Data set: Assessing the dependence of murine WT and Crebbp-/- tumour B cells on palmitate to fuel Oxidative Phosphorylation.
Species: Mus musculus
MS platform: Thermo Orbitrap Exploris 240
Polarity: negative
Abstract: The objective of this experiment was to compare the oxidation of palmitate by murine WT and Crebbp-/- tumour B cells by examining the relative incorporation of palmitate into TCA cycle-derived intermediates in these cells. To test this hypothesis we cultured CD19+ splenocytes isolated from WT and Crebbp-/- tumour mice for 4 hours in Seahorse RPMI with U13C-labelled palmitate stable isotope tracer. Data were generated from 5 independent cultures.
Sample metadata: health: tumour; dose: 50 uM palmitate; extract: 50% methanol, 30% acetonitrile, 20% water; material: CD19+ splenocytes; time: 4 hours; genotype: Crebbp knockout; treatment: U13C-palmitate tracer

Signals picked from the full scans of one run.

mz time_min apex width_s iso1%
642.329 6.65 7.3e4 9 -
498.325 6.65 6.2e4 15 -
676.999 6.65 5.9e4 16 -
785.669 6.65 5.7e4 10 -
731.999 6.65 5.3e4 11 -
623.996 6.65 5.2e4 10 -
803.337 6.65 5.1e4 15 -
678.330 6.65 4.9e4 6 -
640.333 6.65 4.7e4 10 -
660.663 6.65 4.4e4 10 -
677.665 6.65 4.3e4 10 -
804.002 6.65 4.2e4 10 -
108.920 6.65 4.0e4 18 -
383.484 6.65 3.9e4 9 -
695.333 6.66 1.3e5 14 -
838.006 6.66 1.3e5 18 45
836.009 6.66 9.4e4 11 65
355.984 6.66 6.3e4 8 -
500.322 6.66 6.3e4 12 -
767.335 6.66 5.2e4 12 -
819.672 6.66 4.5e4 4 -
222.080 6.66 4.4e4 30 -
128.035 6.68 5.7e5 11 6
254.939 6.68 1.9e5 30 -
173.046 6.68 1.4e5 114 -
837.340 6.68 1.2e5 10 -
127.015 6.68 1.1e5 26 -
801.339 6.68 8.6e4 12 -
164.039 6.68 7.0e4 8 -
216.965 6.68 6.6e4 25 -
286.880 6.68 6.1e4 18 -
800.673 6.68 5.6e4 13 -
692.670 6.68 5.3e4 11 -
144.030 6.68 5.1e4 23 -
730.668 6.68 4.5e4 12 -
625.993 6.68 4.3e4 12 -
820.338 6.68 3.9e4 12 -
142.973 6.70 3.4e5 19 -
193.979 6.70 2.3e5 19 -
183.082 6.70 2.3e5 19 -
102.020 6.70 2.1e5 19 -
116.035 6.70 2.1e5 25 -
197.958 6.70 1.6e5 29 -
90.019 6.70 1.5e5 25 -
74.940 6.70 1.1e5 13 -
462.989 6.70 7.3e4 18 43
802.005 6.70 7.1e4 16 -
783.672 6.70 6.8e4 15 79
659.332 6.70 5.6e4 12 -
515.992 6.70 5.6e4 14 -
303.980 6.70 5.4e4 18 -
132.030 6.70 5.1e4 18 -
250.976 6.70 5.1e4 18 -
840.669 6.70 4.4e4 10 -
730.003 6.70 4.3e4 13 -
146.046 6.70 4.1e4 30 -
174.964 6.70 3.9e4 27 -
112.986 6.71 5.0e5 15 -
72.943 6.71 4.8e5 16 -
70.946 6.71 4.6e5 17 -
112.999 6.71 4.3e5 19 8
162.982 6.71 3.4e5 17 -
140.976 6.71 3.4e5 21 -
195.976 6.71 3.1e5 19 -
157.051 6.71 2.6e5 90 -
119.035 6.71 1.8e5 21 -
87.973 6.71 1.8e5 19 -
197.973 6.71 1.7e5 20 -
105.019 6.71 1.6e5 14 -
145.051 6.71 1.3e5 18 -
118.993 6.71 1.3e5 15 -
693.336 6.71 9.2e4 12 -
123.949 6.71 7.4e4 17 -
784.337 6.71 7.2e4 12 -
301.983 6.71 7.0e4 13 -
357.981 6.71 6.7e4 17 -
499.656 6.71 6.7e4 18 -
786.334 6.71 6.6e4 15 -
697.330 6.71 6.2e4 18 -
248.979 6.71 5.8e4 19 -
802.671 6.71 5.7e4 15 -
170.046 6.71 5.5e4 33 -
658.666 6.71 5.4e4 13 -
288.877 6.71 5.2e4 18 -
197.093 6.71 4.7e4 21 -
354.986 6.71 4.6e4 18 -
134.895 6.73 7.0e5 8 -
131.035 6.73 2.7e5 22 -
133.052 6.73 2.6e5 15 -
136.892 6.73 2.2e5 10 -
694.001 6.73 1.4e5 13 -
89.970 6.73 1.1e5 23 -
108.029 6.73 9.0e4 13 -
160.842 6.73 6.1e4 14 -
123.048 6.73 5.6e4 16 -
697.995 6.73 5.1e4 17 -
100.971 6.73 5.0e4 25 -
128.010 6.73 4.4e4 11 -
115.040 6.74 2.3e5 56 -
72.993 6.74 9.3e4 26 -
100.004 6.74 8.8e4 52 -
121.033 6.74 8.7e4 16 -
132.886 6.74 8.7e4 4 -
331.919 6.76 4.9e5 5 -
157.037 6.76 4.2e5 4 -
130.889 6.76 2.2e5 8 -
128.892 6.76 1.8e5 7 -
92.035 6.76 1.7e5 29 -
406.902 6.76 1.5e5 5 -
205.075 6.76 1.3e5 6 -
77.016 6.76 1.3e5 36 -
170.102 6.76 1.1e5 5 -
139.985 6.76 1.1e5 4 -
315.905 6.76 1.0e5 5 -
181.029 6.76 7.7e4 8 -
334.913 6.76 7.6e4 6 -
440.872 6.76 7.0e4 4 -
434.892 6.76 5.9e4 5 -
146.867 6.76 5.9e4 25 -
144.870 6.76 5.6e4 5 -
167.021 6.76 5.1e4 11 -
137.024 6.76 3.9e4 20 -
245.043 6.77 5.9e5 8 8
232.925 6.77 5.6e5 20 -
336.898 6.77 3.1e5 6 22
287.912 6.77 3.0e5 9 -
363.971 6.77 2.3e5 6 -
207.068 6.77 2.3e5 6 -
517.100 6.77 1.8e5 7 -
129.056 6.77 1.6e5 63 -
130.957 6.77 1.6e5 7 -
390.885 6.77 1.3e5 4 -
575.059 6.77 1.2e5 5 -
217.054 6.77 1.1e5 6 -
421.930 6.77 8.8e4 6 -
365.968 6.77 8.3e4 6 -
290.906 6.77 7.9e4 9 -
335.902 6.77 6.9e4 8 -
152.884 6.77 6.8e4 5 -
267.035 6.77 6.6e4 5 -
83.025 6.77 6.2e4 33 -
150.887 6.77 6.1e4 5 -
319.990 6.77 5.8e4 6 -
366.886 6.77 5.7e4 11 -
182.046 6.77 5.0e4 136 -
379.945 6.77 4.8e4 4 -
206.072 6.77 4.8e4 7 -
423.927 6.77 4.7e4 6 -
247.057 6.77 4.1e4 10 -
112.015 6.77 3.9e4 77 -
237.124 6.79 6.8e5 82 12
304.016 6.79 5.8e5 7 6
209.934 6.79 5.6e5 9 14
284.049 6.79 4.3e5 6 -
457.145 6.79 3.7e5 9 16
515.104 6.79 2.8e5 6 -
361.974 6.79 2.1e5 6 -
106.041 6.79 2.1e5 6 -
212.928 6.79 1.3e5 8 -
364.889 6.79 1.2e5 10 -
362.026 6.79 1.2e5 8 -
289.909 6.79 1.2e5 6 -
286.045 6.79 1.0e5 6 -
242.103 6.79 1.0e5 10 -
573.062 6.79 9.6e4 7 -
99.020 6.79 9.5e4 409 -
294.993 6.79 9.5e4 7 -
229.072 6.79 9.3e4 16 -
233.924 6.79 8.6e4 7 -
243.087 6.79 8.5e4 39 -
308.010 6.79 8.5e4 7 -
109.041 6.79 7.9e4 8 -
273.101 6.79 7.7e4 8 -
328.169 6.79 7.3e4 6 -
234.921 6.79 6.1e4 5 -
244.023 6.79 6.0e4 5 -
728.188 6.79 5.8e4 6 -
213.150 6.79 5.1e4 22 -
158.082 6.79 5.0e4 33 -
126.056 6.79 5.0e4 70 -
103.040 6.79 4.5e4 93 -
169.087 6.79 4.3e4 32 -
175.061 6.79 4.0e4 135 -
363.023 6.80 4.3e5 8 -
89.024 6.80 4.1e5 26 -
417.180 6.80 3.7e5 8 22
173.009 6.80 2.8e5 18 -
184.062 6.80 1.7e5 94 -
173.082 6.80 1.6e5 8 -
171.832 6.80 1.1e5 7 -
268.901 6.80 1.1e5 9 -
228.009 6.80 1.1e5 14 -
215.092 6.80 1.1e5 52 -
668.233 6.80 8.8e4 10 -
206.031 6.80 6.7e4 6 -
224.093 6.80 6.5e4 43 -
419.933 6.80 5.8e4 5 -
726.191 6.80 5.6e4 7 -
189.077 6.80 5.6e4 10 -
441.000 6.80 5.3e4 8 -
